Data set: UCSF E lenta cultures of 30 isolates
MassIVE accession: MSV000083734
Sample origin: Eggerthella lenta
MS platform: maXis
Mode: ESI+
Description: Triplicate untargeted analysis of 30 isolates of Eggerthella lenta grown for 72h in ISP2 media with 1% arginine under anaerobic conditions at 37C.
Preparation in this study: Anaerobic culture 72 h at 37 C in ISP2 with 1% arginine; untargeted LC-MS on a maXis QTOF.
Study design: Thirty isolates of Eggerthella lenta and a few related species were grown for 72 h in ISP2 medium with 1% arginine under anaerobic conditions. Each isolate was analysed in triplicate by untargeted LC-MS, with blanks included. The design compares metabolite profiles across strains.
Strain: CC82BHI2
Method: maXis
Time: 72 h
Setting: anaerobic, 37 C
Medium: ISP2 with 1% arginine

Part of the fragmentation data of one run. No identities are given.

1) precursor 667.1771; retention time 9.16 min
- major (>30%): 665.452	665.313	607.385	429.095	359.039	327.094	311.300	225.045	149.043	109.103

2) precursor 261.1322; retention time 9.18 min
- minor (<5%): 125.096
- moderate (5-30%): 201.167	192.877	184.061	183.105	177.171	111.080	98.977	97.070
- major (>30%): 261.133

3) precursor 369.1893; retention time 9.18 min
- major (>30%): 369.186	367.211	355.069	285.007	237.112	209.086	165.050	135.079	123.081	123.041

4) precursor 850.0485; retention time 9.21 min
- moderate (5-30%): 850.048	808.994	675.981	543.959	245.936	239.118	228.912	227.926	209.081
- major (>30%): 808.001

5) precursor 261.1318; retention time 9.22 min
- moderate (5-30%): 235.897	231.869	206.114	203.106	182.087	137.094	125.060	124.087	123.079
- major (>30%): 261.131

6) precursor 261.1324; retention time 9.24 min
- minor (<5%): 205.132	194.003	102.967
- moderate (5-30%): 234.893	198.049	123.078	119.086	99.083	86.097
- major (>30%): 261.133

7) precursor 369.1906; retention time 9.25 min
- major (>30%): 369.188	367.178	356.060	355.072	181.086	157.014	123.081	123.039	111.080	83.049

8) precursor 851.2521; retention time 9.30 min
- moderate (5-30%): 445.121	429.088	281.051	266.999	225.046
- major (>30%): 808.001	371.104	355.072	299.064	285.011

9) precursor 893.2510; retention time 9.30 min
- major (>30%): 445.118	371.104	359.029	356.071	355.071	299.063	285.011	281.048	225.044	223.067

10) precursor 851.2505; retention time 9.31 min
- moderate (5-30%): 285.012	225.046	223.066	207.034
- major (>30%): 808.001	445.122	371.104	355.070	299.064	281.053

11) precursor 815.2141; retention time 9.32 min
- moderate (5-30%): 221.087	207.036	147.063
- major (>30%): 503.106	356.071	355.074	326.969	299.061	239.095	225.042

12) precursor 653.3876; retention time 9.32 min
- moderate (5-30%): 651.369	650.395	341.148	329.180	329.157	137.093	123.082	113.059	111.083
- major (>30%): 653.388
